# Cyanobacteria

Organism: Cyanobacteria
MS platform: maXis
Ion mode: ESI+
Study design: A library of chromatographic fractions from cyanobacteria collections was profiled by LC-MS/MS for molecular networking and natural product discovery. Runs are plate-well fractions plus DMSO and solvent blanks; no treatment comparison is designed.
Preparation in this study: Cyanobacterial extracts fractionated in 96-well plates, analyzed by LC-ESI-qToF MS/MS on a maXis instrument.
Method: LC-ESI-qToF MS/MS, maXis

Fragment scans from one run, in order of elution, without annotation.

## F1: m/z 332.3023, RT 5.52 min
Top, 70-100%: 300.229 | High, 30-70%: 105.069 | Mid, 10-30%: 122.097	203.154	301.233 | Low, 0-10%: 111.109	119.085	124.105	165.053	173.130	175.080	189.161	204.131	217.203	231.149	250.932	253.216	271.763	273.136	274.213	300.311	313.166

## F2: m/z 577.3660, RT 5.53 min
Top, 70-100%: 254.118	272.125	346.174	574.328 | High, 30-70%: 117.069	129.074	223.133	224.128	233.077	246.136	263.185	277.174	298.180	301.173	307.067	329.151	334.165	356.165	411.204	426.119	462.182	473.243

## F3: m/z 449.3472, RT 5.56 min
Top, 70-100%: 155.072	181.160	313.233	316.163	340.970	345.017	363.183	373.169	409.182	446.787 | High, 30-70%: 169.105	195.035	229.137	251.164	278.207	307.190	331.164	335.192	339.187	355.158	412.239	432.235

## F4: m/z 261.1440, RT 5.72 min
Top, 70-100%: 259.283 | High, 30-70%: 93.913	107.077	131.934	153.936	177.077	180.946	181.981	183.064	183.145	201.089	202.036	213.152	219.097	225.052	233.057	244.963	245.214	259.093 | Mid, 10-30%: 209.080	220.933	233.124

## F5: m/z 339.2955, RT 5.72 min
Top, 70-100%: 337.101 | High, 30-70%: 122.107	158.027	163.074	182.091	187.112	203.143	231.099	247.161	261.112	270.201	277.068	297.167	298.128	337.174 | Mid, 10-30%: 105.031	182.061	191.989	197.121	205.119	294.183	321.192

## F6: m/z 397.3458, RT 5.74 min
Top, 70-100%: 199.073	254.180	271.185	284.190	299.158	309.170	311.222	379.278	395.273 | High, 30-70%: 72.906	98.034	132.994	186.114	230.198	254.032	269.094	297.201	302.886	365.765	366.195	395.343	395.390

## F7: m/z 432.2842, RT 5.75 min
Top, 70-100%: 365.133 | High, 30-70%: 105.034	117.069	149.069	163.073	175.146	201.027	215.152	225.159	262.040	306.987	309.170	315.090	321.253	327.166	334.176	357.172	366.145	381.677	390.121	395.240	400.101

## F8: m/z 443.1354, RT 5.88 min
Top, 70-100%: 365.133 | Mid, 10-30%: 163.073	366.141 | Low, 0-10%: 122.924	129.067	134.075	136.076	147.075	174.076	187.120	295.204	304.088	318.093	357.112	359.172	367.147	368.141	379.273	420.240	424.301	435.815	440.317

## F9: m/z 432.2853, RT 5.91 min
Top, 70-100%: 365.132 | Mid, 10-30%: 119.089	147.085	163.071	164.104	171.114	181.018	183.107	189.137	200.094	227.948	270.115	334.209	355.227	366.143	374.298	382.669	386.196	388.707	395.719	396.253	405.903

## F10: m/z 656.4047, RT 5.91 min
Top, 70-100%: 365.133 | High, 30-70%: 235.049	351.179	366.140	382.988	397.211	398.221	471.224	490.242	529.226	537.234	544.226	546.225	572.235	620.336 | Mid, 10-30%: 178.119	321.133	332.015	360.876	415.128	508.252	620.288

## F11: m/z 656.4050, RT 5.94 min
Top, 70-100%: 365.132 | High, 30-70%: 397.222 | Mid, 10-30%: 267.122	285.129	361.198	374.183	377.159	379.137	379.204	380.211	415.112	427.108	456.178	463.267	463.660	508.248	509.250	528.200	572.220	620.299	620.341	638.322

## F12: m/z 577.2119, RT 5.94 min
Top, 70-100%: 149.022	193.047 | High, 30-70%: 150.026	341.063	365.132	385.092	386.092	533.106 | Mid, 10-30%: 67.026	70.064	135.075	160.993	191.080	196.064	223.137	265.077	297.023	332.135	492.012	501.264	534.102	574.264

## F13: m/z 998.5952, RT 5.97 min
Top, 70-100%: 656.314 | High, 30-70%: 657.326	658.316 | Mid, 10-30%: 526.228	659.310 | Low, 0-10%: 217.151	242.946	263.098	365.135	366.134	417.146	432.228	445.108	483.026	542.157	543.223	593.301	620.364	621.302	660.316	717.277	880.239

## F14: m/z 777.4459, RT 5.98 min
Top, 70-100%: 365.136	432.226	434.226 | High, 30-70%: 433.229 | Mid, 10-30%: 366.138	435.225 | Low, 0-10%: 265.949	289.112	367.136	367.678	375.188	396.240	423.953	432.151	435.176	439.298	555.308

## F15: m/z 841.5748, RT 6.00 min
Top, 70-100%: 432.226 | Mid, 10-30%: 433.232	434.226	435.225 | Low, 0-10%: 165.089	288.913	365.132	436.217	501.762	675.830

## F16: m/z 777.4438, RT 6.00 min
Top, 70-100%: 365.134 | High, 30-70%: 432.225 | Mid, 10-30%: 366.139	433.233	434.221 | Low, 0-10%: 133.063	154.101	226.958	243.100	411.208	435.191	435.225	436.173	777.443

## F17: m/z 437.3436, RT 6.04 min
Top, 70-100%: 435.189 | High, 30-70%: 406.213 | Mid, 10-30%: 147.045	164.069	309.168	349.195	408.210	434.216	435.276 | Low, 0-10%: 111.132	119.048	175.117	181.023	214.843	215.164	224.201	243.126	303.097	342.220	361.019	381.164	393.221

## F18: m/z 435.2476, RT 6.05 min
Top, 70-100%: 406.213 | High, 30-70%: 432.225 | Mid, 10-30%: 113.987	143.125	147.071	155.029	161.066	189.159	211.016	249.268	298.087	307.185	309.165	343.108	348.191	349.190	350.222	388.210	390.998	407.209	419.267	433.229

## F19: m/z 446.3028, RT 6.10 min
Top, 70-100%: 239.134	328.031	333.951	354.732	355.220	365.214	366.893	430.350 | High, 30-70%: 179.178	225.031	245.085	257.217	261.065	281.202	297.140	371.217	372.157	379.158	401.164	417.187	429.331	439.756

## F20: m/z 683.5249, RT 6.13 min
Top, 70-100%: 184.122	257.116	298.855	340.151	359.207	365.125	366.139	398.186	448.248	618.875	681.483 | High, 30-70%: 150.099	158.967	271.148	333.224	352.230	353.216	354.913	358.190	359.241	363.881	609.224

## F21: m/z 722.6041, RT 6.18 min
Top, 70-100%: 211.172	385.225	466.170	719.396 | High, 30-70%: 125.090	149.091	158.957	161.051	219.138	338.102	340.856	376.188	391.207	405.186	409.234	442.310	450.103	460.119	517.315	634.318	641.440	651.433

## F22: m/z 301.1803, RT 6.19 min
Top, 70-100%: 123.114	208.114	236.120	245.086	257.195	258.275	299.074 | High, 30-70%: 75.890	93.068	99.047	105.068	149.100	161.056	193.193	211.146	217.124	221.048	246.086	251.819	255.140	259.059	259.278

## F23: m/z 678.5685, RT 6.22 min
Top, 70-100%: 267.955	295.194	393.232	442.740	645.367 | High, 30-70%: 66.011	155.111	160.093	229.121	244.042	254.165	305.114	337.184	365.122	384.212	393.193	409.185	527.307	531.272	596.266	622.399	675.346

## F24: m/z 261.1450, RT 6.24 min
Top, 70-100%: 235.064	258.268 | High, 30-70%: 133.100	147.112	148.123	155.069	159.092	167.056	181.010	188.976	200.047	200.092	202.951	207.173	213.082	220.135	228.138	243.229	245.117	250.064	259.111	259.280

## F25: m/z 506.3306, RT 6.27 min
Top, 70-100%: 192.103	504.307 | High, 30-70%: 123.082	137.079	146.093	150.096	164.108	165.115	167.088	223.074	267.136	274.957	291.117	298.140	323.155	328.183	371.153	399.156	435.282	436.234	437.273	504.248

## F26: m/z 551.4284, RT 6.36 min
Top, 70-100%: 171.060	183.094	425.208	549.225 | High, 30-70%: 137.097	155.071	156.080	186.089	193.160	198.830	199.082	200.103	200.855	203.084	211.149	215.086	239.158	307.095	317.186	473.833	503.311	540.942

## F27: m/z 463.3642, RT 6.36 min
Top, 70-100%: 461.292 | High, 30-70%: 81.014	171.059	173.069	174.147	215.091	253.100	267.074	278.209	287.177	299.116	315.282	338.150	341.220	361.716	377.177	388.214	401.202	403.297	410.201	445.345	461.371

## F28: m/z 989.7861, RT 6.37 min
Top, 70-100%: 506.323 | High, 30-70%: 507.327 | Mid, 10-30%: 506.261 | Low, 0-10%: 507.267	508.261	508.331	509.335

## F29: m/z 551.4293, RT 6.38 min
Top, 70-100%: 127.038	133.082	140.823	149.006	155.069	171.062	196.123	199.094	201.064	215.092	217.145	259.114	295.106	295.161	297.185	428.226	447.169	450.268	465.259	489.218	546.537	549.357

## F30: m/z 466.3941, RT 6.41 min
Top, 70-100%: 463.305 | High, 30-70%: 464.303 | Mid, 10-30%: 239.133 | Low, 0-10%: 127.038	133.064	143.082	153.090	174.048	185.133	202.860	219.050	233.140	256.194	277.159	369.112	374.032	376.203	378.202	407.661	428.194	430.263	446.270

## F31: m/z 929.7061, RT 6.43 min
Top, 70-100%: 506.324 | High, 30-70%: 446.242	507.327 | Mid, 10-30%: 447.247	448.239 | Low, 0-10%: 508.326

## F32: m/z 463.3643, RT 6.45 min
Top, 70-100%: 461.369 | High, 30-70%: 337.158 | Mid, 10-30%: 144.103	156.077	158.069	167.100	171.059	199.121	248.116	248.292	271.102	286.186	302.152	302.205	318.122	337.188	371.205	376.681	403.375	415.197	433.140	447.287

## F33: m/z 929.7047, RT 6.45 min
Top, 70-100%: 506.322 | High, 30-70%: 446.242	507.324 | Mid, 10-30%: 447.245	448.239 | Low, 0-10%: 261.100	449.246	506.256	508.336	509.327

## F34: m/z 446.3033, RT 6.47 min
Top, 70-100%: 337.233	359.234

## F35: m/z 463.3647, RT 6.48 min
Top, 70-100%: 188.069	461.371 | High, 30-70%: 106.074	186.082	189.124	199.091	204.018	209.124	218.038	236.051	251.208	278.203	296.150	325.915	334.147	338.175	358.246	381.175	403.185	417.297	421.201	460.213

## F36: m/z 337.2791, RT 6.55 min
Top, 70-100%: 207.097 | Mid, 10-30%: 149.098	208.100	335.183 | Low, 0-10%: 69.091	105.068	127.867	155.136	179.112	183.892	195.084	209.101	211.114	261.113	261.187	265.210	279.130	288.115	289.142	303.216	310.284	335.225

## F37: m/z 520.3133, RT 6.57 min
Top, 70-100%: 278.205 | High, 30-70%: 135.119	139.111	170.064	208.020	226.131	234.085	234.939	257.156	267.036	268.082	279.213	317.139	318.136	370.454	434.224	437.184	443.289	453.160	476.135	481.230	517.305

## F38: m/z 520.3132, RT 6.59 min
Top, 70-100%: 164.071	517.369	518.268 | High, 30-70%: 109.111	127.112	234.088	235.110	265.904	288.936	290.105	298.070	311.726	341.105	365.157	378.298	423.892	438.758	449.364	457.131	463.214	503.735	506.759

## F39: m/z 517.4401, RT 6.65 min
Top, 70-100%: 164.065	183.018	184.837	219.047	249.095	250.032	261.142	276.122	349.005	363.202	475.185	480.021	498.264	515.288 | High, 30-70%: 180.090	205.014	223.056	333.234	343.196	344.909	397.113	460.229

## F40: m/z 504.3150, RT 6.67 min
Top, 70-100%: 127.034	199.147	204.049	217.040	245.082	251.018	301.979	307.057	319.206	326.145	353.134	353.264	367.217	415.871	420.221	426.243	440.261	459.214	466.226	469.364	470.399 | High, 30-70%: 215.141

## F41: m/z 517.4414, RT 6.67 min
Top, 70-100%: 164.070	233.064	242.915	251.836	277.211	329.131	481.235 | High, 30-70%: 151.938	159.112	187.074	212.113	215.150	219.097	271.168	285.177	373.191	439.092	442.246	478.040	479.041	480.022	497.395

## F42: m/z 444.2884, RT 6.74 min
Top, 70-100%: 204.057	224.088	394.662	410.245	442.301 | High, 30-70%: 167.133	179.100	184.021	187.033	208.114	214.913	233.090	251.197	259.174	280.111	308.973	320.996	343.159	368.850	370.886	412.233	442.350

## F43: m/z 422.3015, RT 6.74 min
Top, 70-100%: 390.217 | High, 30-70%: 131.049	391.224 | Mid, 10-30%: 137.130	184.045	186.047	392.215	393.217 | Low, 0-10%: 132.051	134.996	139.040	145.103	148.076	167.022	168.032	182.997	224.196	248.031	265.190	282.111	306.857	386.250

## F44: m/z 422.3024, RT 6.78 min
Top, 70-100%: 390.216 | Mid, 10-30%: 131.047	184.051	391.222	392.218 | Low, 0-10%: 107.085	119.085	120.082	132.051	148.074	149.085	167.024	169.027	186.047	189.162	217.122	224.197	253.164	292.118	354.238	393.217	422.299

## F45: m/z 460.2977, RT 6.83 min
Top, 70-100%: 146.068	337.153 | High, 30-70%: 338.156 | Mid, 10-30%: 93.066	147.077	201.046	215.061	231.134	251.118	251.140	261.115	288.090	317.089	319.105	322.967	332.166	350.896	366.366	382.064	422.184	445.246	457.377

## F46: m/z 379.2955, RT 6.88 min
Top, 70-100%: 153.081	155.850	206.098	258.947	377.253 | High, 30-70%: 126.073	151.109	181.098	185.024	247.174	259.171	291.156	303.108	307.125	327.191	344.281	361.080	371.405

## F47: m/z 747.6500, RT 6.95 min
Top, 70-100%: 382.268 | High, 30-70%: 234.089	383.271	384.280	388.264	389.266 | Mid, 10-30%: 59.970	186.123	228.149	539.213	611.763 | Low, 0-10%: 146.087	163.110	187.123	356.175	390.276	408.182	425.995	484.197	580.719	593.308	667.046

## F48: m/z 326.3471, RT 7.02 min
Top, 70-100%: 294.278 | Mid, 10-30%: 184.167	219.208	285.284	295.284 | Low, 0-10%: 107.085	109.101	114.089	147.114	149.127	170.155	189.162	195.129	213.207	219.029	237.233	244.108	252.284	280.778	285.177	286.309	297.295

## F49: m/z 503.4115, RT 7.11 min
Top, 70-100%: 161.058	164.114	180.021	233.078	286.118	309.128	374.267	379.153	426.148	463.170	464.118	489.261	501.040	501.299 | High, 30-70%: 243.132	270.133	297.099	313.263	363.257	365.251	394.828	395.655

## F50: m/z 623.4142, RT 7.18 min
Top, 70-100%: 159.117	169.102	173.140	184.132	226.119	262.933	273.072	281.185	284.069	303.122	322.235	335.826	339.244	357.142	364.142	378.944	405.189	480.113	497.288	556.359	621.314 | High, 30-70%: 606.289

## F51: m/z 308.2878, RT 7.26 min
Top, 70-100%: 253.184 | High, 30-70%: 131.003	132.002	164.108	165.117	167.138	169.125	173.119	182.125	201.075	215.000	236.099	237.173	246.914	265.086	271.183	272.207	272.885	278.923	279.073	289.176	293.214

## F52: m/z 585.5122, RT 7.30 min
Top, 70-100%: 109.067	148.127	156.037	251.106	275.141	309.044	350.308	582.367	583.303 | High, 30-70%: 150.057	206.195	233.154	244.773	285.173	311.243	323.061	333.866	362.920	539.279	552.016	581.776	583.649

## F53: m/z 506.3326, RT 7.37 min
Top, 70-100%: 164.107	193.107	504.314 | High, 30-70%: 109.105	123.079	123.119	141.023	143.085	160.067	167.084	167.991	182.112	182.166	197.121	212.116	331.138	393.264	451.248	462.169	470.277	480.148	504.832

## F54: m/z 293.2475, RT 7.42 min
Top, 70-100%: 133.102	160.132	161.048	273.219	291.285 | High, 30-70%: 90.976	111.122	158.959	193.115	202.930	216.866	249.937	250.227	279.056	288.145	291.183	291.234

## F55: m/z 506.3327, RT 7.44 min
Top, 70-100%: 164.105 | High, 30-70%: 165.112	190.088	192.105	261.181	377.218	398.273	470.302	504.316 | Mid, 10-30%: 122.057	133.095	136.114	139.106	151.104	166.085	295.081	333.946	371.681	372.180	406.039	449.302	471.283

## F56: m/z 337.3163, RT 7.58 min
Top, 70-100%: 247.013	261.104	280.154 | High, 30-70%: 91.055	109.108	145.098	153.023	165.091	230.983	237.115	266.072	298.839	301.276	314.941	335.186	335.241

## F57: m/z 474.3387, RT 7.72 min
Top, 70-100%: 261.108 | High, 30-70%: 111.925	147.117	151.029	170.053	211.140	212.130	220.933	267.177	293.126	301.174	303.947	312.144	321.728	325.275	384.372	389.049	423.200	436.352	436.980	441.267	457.262

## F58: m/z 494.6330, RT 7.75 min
Top, 70-100%: 341.164 | High, 30-70%: 220.931	259.161	288.923	293.195	491.313	492.246 | Mid, 10-30%: 131.071	187.011	209.985	226.131	260.188	290.875	292.149	304.193	325.132	337.111	341.228	387.214	473.772	477.347	492.352

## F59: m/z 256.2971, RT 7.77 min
Top, 70-100%: 95.083	111.145	145.120	179.957	195.104	198.090	211.094	232.918

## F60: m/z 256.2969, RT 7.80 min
Top, 70-100%: 97.100	142.094	204.112	207.171	231.865	248.113 | High, 30-70%: 125.027	147.025	163.073	169.100	198.025	201.202	219.032	221.833	227.156	239.130	247.828

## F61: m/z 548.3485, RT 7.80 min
Top, 70-100%: 137.128	291.180	350.062	440.269 | High, 30-70%: 136.123	138.064	191.031	192.105	226.952	230.929	245.091	249.149	255.213	265.139	266.138	325.265	394.793	447.700	460.960	473.503	501.226	525.750

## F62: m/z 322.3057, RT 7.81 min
Top, 70-100%: 131.000	189.135	267.201	303.280	304.293 | High, 30-70%: 88.993	122.995	127.041	160.963	171.122	180.128	183.107	261.065	277.075	285.204	285.281	285.893	287.160	289.211	299.054	308.712	313.144

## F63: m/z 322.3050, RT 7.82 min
Top, 70-100%: 134.105	171.125	190.931 | High, 30-70%: 131.090	142.994	148.084	149.013	167.107	211.111	214.916	238.214	251.062	267.200	277.085	285.200
